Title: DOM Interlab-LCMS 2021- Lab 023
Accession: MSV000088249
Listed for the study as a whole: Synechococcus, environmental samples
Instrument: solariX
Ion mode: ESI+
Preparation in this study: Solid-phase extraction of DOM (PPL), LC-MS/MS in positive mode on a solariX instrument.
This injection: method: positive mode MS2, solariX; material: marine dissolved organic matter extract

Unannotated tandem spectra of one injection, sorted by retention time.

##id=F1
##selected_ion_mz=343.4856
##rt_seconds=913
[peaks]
149.1334 (5.8%)
151.1490 (4.5%)
157.0869 (4.5%)
157.1597 (38.3%)
158.1630 (3.6%)
159.1178 (4.5%)
161.1335 (5.2%)
163.1491 (4.6%)
171.1026 (23.0%)
172.1449 (3.8%)
173.1336 (7.5%)
175.1492 (4.8%)
177.1649 (4.1%)
179.1442 (8.6%)
187.1493 (4.9%)
189.1133 (52.4%)
190.1167 (5.8%)
195.1391 (3.5%)
209.1549 (3.9%)
233.2278 (51.5%)
234.2312 (8.3%)
243.2122 (41.1%)
244.2156 (8.3%)
261.2229 (51.1%)
262.2263 (9.5%)
279.2336 (87.0%)
280.2369 (16.9%)
293.2494 (8.1%)
297.2443 (8.1%)
311.2600 (100.0%)
312.2633 (10.4%)
341.2683 (5.7%)
$$$$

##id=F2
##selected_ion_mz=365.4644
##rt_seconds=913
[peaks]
171.1026 (32.7%)
173.1336 (10.9%)
183.1362 (24.6%)
189.1133 (55.5%)
233.2278 (70.3%)
243.2122 (26.3%)
261.2228 (13.4%)
279.2336 (100.0%)
311.2600 (12.3%)
312.2633 (13.3%)
363.2527 (44.7%)
$$$$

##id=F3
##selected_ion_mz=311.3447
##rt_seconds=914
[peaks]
149.0970 (3.7%)
149.1334 (4.0%)
159.1178 (4.8%)
159.1389 (4.4%)
161.1334 (5.3%)
163.1127 (3.5%)
163.1491 (3.1%)
165.1284 (3.1%)
169.1234 (3.3%)
169.1597 (7.1%)
171.1026 (2.7%)
173.1335 (6.8%)
175.1492 (3.4%)
177.1648 (2.8%)
179.1441 (4.1%)
181.1234 (3.4%)
181.1598 (4.9%)
183.1391 (91.6%)
184.1424 (10.6%)
187.1492 (3.0%)
189.1133 (6.9%)
195.1391 (3.3%)
195.1755 (6.9%)
217.1965 (2.6%)
219.2121 (7.4%)
231.2121 (5.5%)
233.2278 (17.8%)
243.2122 (23.6%)
244.2155 (4.3%)
245.2279 (3.9%)
251.2385 (12.4%)
261.2229 (45.5%)
262.2263 (6.3%)
277.2179 (3.2%)
279.2336 (100.0%)
280.2369 (18.2%)
$$$$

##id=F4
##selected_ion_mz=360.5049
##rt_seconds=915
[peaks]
149.1334 (7.5%)
157.1597 (9.4%)
161.1335 (6.5%)
169.1233 (7.5%)
175.1492 (9.4%)
179.1442 (7.5%)
183.1391 (100.0%)
184.1424 (7.1%)
185.1548 (8.2%)
189.1133 (18.6%)
189.1649 (6.3%)
193.1599 (6.0%)
195.1756 (8.8%)
199.1705 (6.1%)
201.1498 (8.7%)
221.2277 (6.8%)
233.2278 (12.8%)
245.2278 (64.3%)
246.2313 (11.8%)
261.2229 (47.3%)
263.2385 (90.1%)
264.2419 (14.6%)
275.2023 (11.0%)
277.2178 (6.7%)
279.2336 (31.5%)
280.2369 (7.1%)
295.2649 (38.2%)
296.2683 (6.4%)
297.2806 (13.9%)
309.2443 (8.6%)
311.1792 (6.7%)
311.2599 (31.8%)
312.2632 (6.8%)
327.2914 (71.3%)
328.2947 (12.6%)
358.9821 (8.0%)
$$$$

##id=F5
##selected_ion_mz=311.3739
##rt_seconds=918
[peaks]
149.0970 (3.3%)
149.1334 (3.5%)
151.1491 (2.4%)
153.0919 (2.9%)
153.1283 (8.2%)
159.1178 (3.2%)
161.1335 (3.2%)
163.1128 (2.7%)
163.1491 (2.7%)
165.1284 (2.7%)
167.1077 (3.6%)
173.1336 (6.3%)
175.1492 (2.6%)
177.1285 (3.4%)
177.1649 (2.7%)
179.1442 (2.4%)
181.1234 (3.5%)
183.1391 (2.5%)
187.1493 (5.0%)
195.1392 (2.9%)
201.1650 (2.0%)
209.1549 (2.3%)
219.2121 (9.0%)
223.1706 (2.0%)
231.2121 (4.7%)
233.2278 (13.3%)
234.2311 (2.1%)
243.2122 (25.7%)
244.2156 (5.2%)
251.2385 (3.4%)
261.2229 (35.4%)
262.2263 (6.9%)
279.2336 (100.0%)
280.2369 (19.9%)
$$$$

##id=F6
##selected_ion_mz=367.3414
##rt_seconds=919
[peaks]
153.0919 (12.0%)
153.1284 (20.6%)
176.9697 (9.3%)
184.1441 (11.5%)
201.1651 (8.7%)
231.2122 (14.2%)
233.2278 (29.3%)
303.2336 (9.0%)
305.2493 (7.7%)
319.2652 (15.5%)
331.2262 (16.5%)
333.2449 (15.4%)
334.2451 (17.0%)
337.2755 (7.8%)
365.1877 (13.7%)
365.2318 (9.3%)
365.2684 (100.0%)
$$$$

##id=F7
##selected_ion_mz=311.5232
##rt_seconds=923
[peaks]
149.0970 (4.4%)
149.1334 (16.6%)
151.1490 (9.4%)
153.0920 (4.2%)
153.1283 (3.5%)
159.1178 (7.9%)
161.1335 (11.7%)
163.1127 (4.2%)
163.1491 (11.6%)
165.1284 (6.4%)
165.1648 (4.3%)
167.1077 (5.3%)
167.1441 (9.7%)
173.1335 (10.6%)
175.1492 (9.0%)
177.1648 (9.8%)
179.1441 (7.0%)
187.1492 (7.7%)
189.1649 (6.4%)
191.1806 (3.1%)
201.1651 (5.8%)
203.1806 (4.2%)
215.1806 (3.3%)
217.1964 (4.3%)
219.2121 (3.3%)
233.2278 (100.0%)
234.2311 (17.4%)
243.2122 (50.2%)
244.2156 (9.4%)
245.2278 (7.9%)
261.2229 (38.7%)
262.2262 (8.9%)
263.2384 (4.5%)
273.2594 (3.3%)
279.2336 (31.4%)
280.2369 (8.0%)
$$$$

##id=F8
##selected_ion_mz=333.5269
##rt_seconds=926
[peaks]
167.1230 (38.4%)
176.9698 (33.9%)
223.2070 (35.0%)
253.1789 (39.1%)
255.2334 (100.0%)
303.2337 (61.0%)
$$$$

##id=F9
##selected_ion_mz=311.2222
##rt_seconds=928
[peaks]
149.1334 (19.5%)
151.1491 (12.8%)
159.1178 (9.4%)
161.1334 (17.6%)
163.1492 (16.3%)
165.1284 (7.6%)
165.1648 (6.8%)
167.1077 (8.0%)
167.1441 (11.5%)
173.1335 (12.1%)
175.1492 (13.0%)
177.1649 (12.0%)
179.1442 (13.4%)
187.1493 (11.8%)
189.1649 (8.5%)
201.1618 (7.2%)
203.1807 (6.5%)
217.1965 (7.8%)
233.2278 (100.0%)
234.2312 (19.6%)
243.2122 (47.6%)
244.2156 (9.4%)
245.2278 (8.3%)
252.2337 (7.2%)
261.2229 (43.4%)
262.2262 (6.8%)
273.2593 (10.3%)
277.2180 (6.9%)
279.2336 (55.7%)
280.2367 (10.8%)
285.2440 (6.9%)
$$$$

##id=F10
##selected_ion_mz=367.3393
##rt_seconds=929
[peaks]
176.9697 (15.2%)
245.2277 (17.7%)
263.2384 (17.0%)
311.2599 (57.3%)
319.2652 (24.3%)
334.2453 (13.7%)
365.2684 (100.0%)
$$$$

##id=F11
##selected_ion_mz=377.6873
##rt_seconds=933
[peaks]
176.9697 (38.7%)
179.0925 (86.9%)
189.1362 (33.3%)
279.2335 (51.1%)
292.2370 (49.3%)
309.2444 (53.5%)
323.2601 (71.3%)
324.2635 (56.6%)
327.2915 (42.1%)
329.2706 (39.7%)
337.2370 (100.0%)
357.3020 (82.8%)
$$$$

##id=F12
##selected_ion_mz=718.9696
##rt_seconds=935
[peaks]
176.1683 (8.5%)
264.2516 (4.5%)
510.4908 (3.3%)
528.5015 (100.0%)
529.5051 (35.4%)
530.5083 (6.0%)
700.5395 (4.3%)
$$$$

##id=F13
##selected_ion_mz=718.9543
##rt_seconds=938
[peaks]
176.1683 (8.8%)
264.2516 (5.0%)
323.2600 (5.1%)
377.2685 (2.7%)
510.4908 (3.3%)
528.4805 (2.9%)
528.5017 (100.0%)
528.5230 (3.0%)
529.5052 (36.5%)
530.5084 (6.5%)
700.5396 (5.6%)
$$$$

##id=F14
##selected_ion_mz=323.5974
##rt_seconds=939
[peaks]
159.1178 (16.6%)
161.1335 (43.0%)
171.1178 (15.4%)
173.1335 (15.7%)
175.1492 (35.6%)
176.1684 (53.1%)
176.9697 (16.8%)
185.1336 (23.7%)
189.1285 (16.4%)
217.1964 (23.4%)
241.1966 (27.5%)
264.2511 (100.0%)
285.2444 (15.6%)
291.2336 (36.0%)
293.2492 (33.1%)
316.2587 (15.5%)
$$$$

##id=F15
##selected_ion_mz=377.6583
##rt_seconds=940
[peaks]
179.0925 (93.5%)
188.6345 (100.0%)
$$$$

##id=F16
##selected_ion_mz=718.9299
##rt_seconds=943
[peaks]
176.1683 (8.8%)
264.2516 (4.5%)
510.4907 (3.9%)
528.4805 (2.9%)
528.5016 (100.0%)
528.5229 (3.0%)
529.5051 (37.6%)
530.5084 (6.4%)
700.5396 (4.9%)
$$$$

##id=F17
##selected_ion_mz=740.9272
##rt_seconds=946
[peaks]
176.9697 (24.4%)
246.8461 (100.0%)
247.1806 (43.6%)
370.2675 (25.6%)
$$$$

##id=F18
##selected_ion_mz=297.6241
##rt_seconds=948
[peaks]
149.1334 (41.7%)
149.1745 (11.6%)
151.1490 (8.3%)
163.1491 (32.6%)
165.1648 (14.6%)
167.1441 (9.8%)
177.1648 (25.7%)
181.1598 (9.0%)
191.1805 (18.2%)
205.1962 (9.4%)
247.2435 (100.0%)
248.2470 (16.3%)
265.2542 (57.0%)
266.2576 (12.3%)
279.2336 (11.3%)
$$$$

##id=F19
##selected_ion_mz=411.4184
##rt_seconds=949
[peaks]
176.9697 (20.5%)
247.2436 (35.2%)
298.3486 (20.2%)
299.3520 (35.0%)
309.2446 (19.1%)
409.2948 (100.0%)
$$$$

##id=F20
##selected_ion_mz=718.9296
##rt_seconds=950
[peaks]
176.1683 (8.6%)
176.9697 (2.1%)
264.2516 (3.5%)
510.4910 (4.8%)
528.4804 (3.1%)
528.5015 (100.0%)
528.5228 (3.0%)
529.5050 (34.0%)
530.5083 (7.2%)
700.5394 (5.4%)
701.5444 (2.2%)
$$$$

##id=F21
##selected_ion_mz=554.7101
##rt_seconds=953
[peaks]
223.0650 (5.7%)
297.0843 (2.1%)
299.0635 (3.3%)
355.0720 (18.4%)
356.0713 (4.2%)
357.0687 (2.2%)
371.1034 (100.0%)
372.1025 (25.9%)
372.1085 (9.0%)
373.1003 (16.9%)
374.0992 (2.9%)
$$$$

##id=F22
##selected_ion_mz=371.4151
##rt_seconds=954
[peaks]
223.0652 (5.5%)
267.0007 (15.5%)
268.9800 (10.9%)
285.0114 (27.6%)
286.0108 (7.0%)
293.2491 (5.0%)
299.0593 (4.6%)
299.0636 (27.3%)
338.3438 (5.8%)
355.0720 (100.0%)
356.0713 (17.2%)
356.0764 (6.2%)
357.0685 (16.1%)
$$$$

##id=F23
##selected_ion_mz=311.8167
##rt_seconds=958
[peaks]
149.1334 (5.4%)
155.1440 (7.6%)
159.1178 (7.8%)
161.1335 (16.5%)
163.1490 (10.1%)
165.1284 (7.8%)
173.1335 (13.0%)
175.1492 (12.2%)
177.1649 (5.4%)
179.1441 (11.2%)
187.1493 (7.6%)
243.2122 (28.1%)
244.2156 (8.1%)
245.2279 (15.6%)
256.2650 (10.2%)
261.2229 (15.9%)
263.2386 (10.3%)
279.2335 (21.2%)
285.2442 (25.3%)
289.2758 (8.5%)
293.2493 (100.0%)
297.2807 (11.5%)
298.3485 (11.8%)
$$$$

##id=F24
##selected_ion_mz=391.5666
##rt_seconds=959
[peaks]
149.0242 (100.0%)
150.0276 (5.5%)
167.0349 (68.8%)
168.0383 (6.0%)
195.1239 (3.5%)
279.1607 (3.2%)
377.3284 (10.5%)
$$$$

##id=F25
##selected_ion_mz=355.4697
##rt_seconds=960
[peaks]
149.0243 (100.0%)
150.0276 (4.2%)
176.9698 (3.6%)
195.1239 (3.1%)
$$$$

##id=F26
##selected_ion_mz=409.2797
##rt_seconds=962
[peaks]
176.9696 (25.9%)
379.2863 (31.9%)
407.2792 (100.0%)
407.2966 (20.0%)
407.3155 (41.6%)
$$$$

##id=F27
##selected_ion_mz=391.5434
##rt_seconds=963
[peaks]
149.0243 (100.0%)
150.0276 (5.0%)
167.0349 (75.6%)
168.0383 (6.1%)
279.1608 (7.1%)
325.2757 (2.2%)
$$$$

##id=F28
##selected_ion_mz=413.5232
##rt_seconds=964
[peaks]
167.0349 (100.0%)
168.0383 (4.9%)
171.0063 (7.5%)
189.0170 (5.6%)
207.1365 (10.7%)
301.1428 (53.4%)
302.1462 (8.8%)
391.2866 (3.9%)
$$$$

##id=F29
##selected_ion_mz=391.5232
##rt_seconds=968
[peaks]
149.0242 (100.0%)
150.0276 (5.6%)
167.0349 (62.6%)
168.0382 (5.2%)
176.9696 (5.7%)
224.1295 (5.9%)
230.8913 (12.9%)
232.8919 (13.1%)
246.8638 (5.4%)
268.8753 (6.5%)
279.1608 (19.1%)
285.2440 (6.5%)
291.8914 (6.3%)
311.2601 (5.9%)
$$$$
